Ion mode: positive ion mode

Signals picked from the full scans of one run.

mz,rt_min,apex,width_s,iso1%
196.171,0.05,7.2e4,18,-
110.008,0.31,3.9e5,2,11
128.019,0.31,2.4e5,2,-
242.002,0.31,2.2e5,1,26
123.040,0.31,7.6e4,2,15
260.010,0.31,6.2e4,1,-
130.087,0.32,3.1e5,1,5
147.113,0.32,6.9e4,1,-
223.026,0.33,4.3e5,2,-
207.051,0.33,1.7e5,1,5
359.003,0.33,1.2e5,1,-
274.877,0.33,2.6e5,1,-
206.886,0.33,2.4e5,1,-
122.924,0.33,1.9e5,1,-
290.850,0.33,1.2e5,1,-
374.979,0.33,1.0e5,1,-
494.816,0.33,9.0e4,1,-
426.828,0.33,8.8e4,1,-
190.913,0.33,8.6e4,1,-
510.789,0.33,8.3e4,1,-
231.988,0.33,8.2e4,2,6
410.853,0.33,6.4e4,1,-
251.032,0.34,3.3e5,2,6
235.059,0.34,1.3e5,2,-
296.069,0.35,1.4e6,1,6
201.934,0.35,6.1e4,2,-
175.119,0.35,1.3e6,2,6
222.031,0.35,2.2e5,1,-
280.095,0.35,1.3e5,1,-
203.054,0.35,1.3e5,1,-
258.113,0.36,3.2e6,1,8
184.074,0.36,2.0e6,1,4
104.106,0.36,1.1e6,2,4
291.132,0.36,9.9e4,2,-
241.032,0.36,7.4e4,2,8
258.403,0.36,7.0e4,1,-
162.113,0.36,1.5e6,2,5
130.050,0.36,2.2e5,1,-
489.121,0.36,7.4e4,2,12
148.060,0.36,7.2e4,1,5
381.082,0.37,1.7e5,2,9
98.984,0.37,1.5e5,2,-
365.107,0.37,1.0e5,2,8
118.086,0.37,3.4e5,2,4
203.152,0.38,6.5e5,2,7
90.054,0.38,2.6e5,2,2
132.194,0.38,2.5e5,2,-
133.079,0.38,1.8e5,2,-
132.345,0.38,6.0e4,1,-
287.246,0.38,3.0e5,2,-
116.070,0.38,7.8e4,2,5
705.195,0.39,7.3e4,2,20
160.134,0.40,6.1e4,2,9
204.124,0.41,5.5e5,2,7
177.957,0.43,1.1e5,9,-
214.920,0.52,1.0e6,1,-
84.960,0.52,9.1e5,1,-
298.046,0.52,1.1e5,2,-
113.036,0.54,1.1e5,2,-
262.130,0.55,6.4e4,2,11
169.037,0.56,2.2e5,2,-
219.020,0.56,1.7e5,3,5
204.123,0.56,3.9e5,2,7
174.992,0.56,1.4e5,4,4
123.056,0.58,9.6e5,2,4
133.033,0.58,2.3e5,2,-
150.059,0.58,9.3e4,2,5
137.048,0.60,3.9e6,3,-
138.048,0.60,3.6e5,3,2
159.028,0.60,1.9e5,3,5
119.035,0.60,1.2e5,2,-
137.318,0.60,1.1e5,2,-
220.999,0.61,1.4e5,3,7
136.015,0.68,6.3e4,3,-
236.995,0.68,6.1e4,3,-
153.041,0.69,1.2e6,3,4
348.069,0.69,1.1e5,4,9
202.180,0.76,6.2e4,4,11
329.027,0.83,1.2e5,6,-
267.059,0.85,3.3e5,4,-
182.081,0.86,3.2e5,4,7
119.048,0.86,1.9e5,4,6
147.044,0.86,1.4e5,4,7
136.076,0.87,5.3e5,4,6
165.055,0.87,3.7e5,4,8
123.044,0.87,2.0e5,4,6
132.102,1.00,1.0e5,4,7
216.056,1.00,8.2e4,2,7
214.920,1.02,1.0e6,1,4
84.960,1.02,9.3e5,1,-
186.924,1.02,2.1e5,2,-
344.879,1.02,1.9e5,2,-
307.045,1.45,1.2e5,9,-
152.057,1.47,1.0e5,6,6
291.070,1.48,4.6e5,8,9
137.047,1.48,1.2e6,6,4
559.150,1.48,5.2e5,5,17
214.919,1.52,9.0e5,1,-
84.960,1.52,8.8e5,1,1
238.886,1.52,9.1e4,3,-
298.044,1.52,8.9e4,1,15
232.930,1.52,8.8e4,1,-
214.090,1.57,6.8e4,77,-
143.996,1.74,1.2e5,22,-
137.045,1.78,6.1e4,4,5
192.066,1.83,6.2e4,3,10
125.987,1.85,1.3e5,52,3
120.083,1.90,3.1e6,3,13
103.055,1.91,7.8e5,2,6
166.086,1.91,6.1e5,3,7
95.049,1.91,8.8e4,2,5
118.065,1.91,8.6e4,2,-
120.336,1.91,7.0e4,3,-
250.038,1.91,6.8e4,3,11
369.110,1.91,6.4e4,2,17
320.096,1.93,3.6e5,2,10
617.203,1.94,6.1e4,1,21
488.235,1.97,6.0e4,2,21
143.996,1.99,8.0e4,24,-
214.920,2.02,8.5e5,1,-
84.960,2.02,7.9e5,1,-
427.226,2.04,7.1e4,2,40
172.073,2.10,2.1e5,2,6
217.104,2.11,1.1e5,2,-
230.141,2.12,9.9e4,2,11
384.116,2.14,1.6e5,2,13
247.128,2.15,9.9e4,2,9
232.157,2.22,1.7e5,1,-
417.244,2.22,1.4e5,2,17
365.213,2.23,1.7e5,2,33
391.229,2.26,5.9e4,2,55
261.130,2.30,1.0e5,3,9
298.097,2.30,8.8e4,2,11
188.071,2.34,2.0e6,2,10
146.060,2.34,3.5e5,2,6
144.081,2.34,1.7e5,2,9
118.065,2.34,1.6e5,2,7
205.097,2.34,8.2e4,2,10
170.060,2.34,6.2e4,2,10
281.113,2.39,5.8e4,2,13
143.996,2.40,6.1e4,39,-
305.156,2.44,6.3e4,2,11
214.919,2.52,1.2e6,1,4
84.960,2.52,9.7e5,1,-
298.045,2.52,8.1e4,2,-
510.585,2.53,3.1e5,2,76
349.184,2.56,6.4e4,2,13
660.775,2.60,1.2e5,2,-
770.738,2.60,1.1e5,2,4
660.922,2.60,1.0e5,2,-
660.634,2.60,8.4e4,2,4
770.568,2.60,7.6e4,2,112
661.059,2.60,6.6e4,3,-
771.067,2.60,6.4e4,2,-
316.212,2.62,2.3e5,2,13
777.889,2.70,6.0e4,1,50
565.607,2.86,6.1e4,2,88
393.203,2.88,1.3e5,2,39
393.453,2.88,1.2e5,2,-
523.937,2.88,7.1e4,2,84
520.803,2.88,5.9e4,2,53
448.214,2.95,8.5e4,2,64
214.920,3.02,1.1e6,1,4
84.960,3.02,9.4e5,1,-
269.193,3.08,8.0e4,2,11
470.761,3.12,1.2e5,2,51
182.191,3.17,4.0e5,2,9
286.227,3.21,6.0e4,2,30
214.919,3.52,1.1e6,1,4
84.960,3.52,8.9e5,1,-
186.924,3.52,2.1e5,1,-
232.929,3.52,9.5e4,1,-
712.050,3.55,1.3e5,2,121
218.212,3.55,1.0e5,2,12
233.080,3.62,1.5e5,2,9
125.987,3.71,1.6e5,127,-
761.749,3.77,9.3e4,2,120
761.913,3.78,1.3e5,2,-
914.097,3.78,1.2e5,2,6
914.297,3.78,1.1e5,2,3
913.894,3.78,8.8e4,2,19
762.250,3.78,7.7e4,2,-
914.495,3.78,6.9e4,2,-
214.919,4.01,9.9e5,1,-
84.960,4.01,8.5e5,1,-
232.930,4.01,9.0e4,1,-
694.188,4.03,6.4e4,2,-
559.951,4.03,6.3e4,2,-
558.957,4.03,5.9e4,2,-
705.196,4.03,6.9e4,2,-
568.954,4.03,5.9e4,2,-
568.755,4.04,8.8e4,2,-
567.763,4.04,7.8e4,2,-
568.552,4.04,6.6e4,2,-
576.571,4.04,1.1e5,2,-
577.358,4.04,8.8e4,2,-
577.761,4.04,8.2e4,2,-
576.768,4.04,7.1e4,2,-
716.201,4.04,7.0e4,2,44
578.556,4.04,6.6e4,2,-
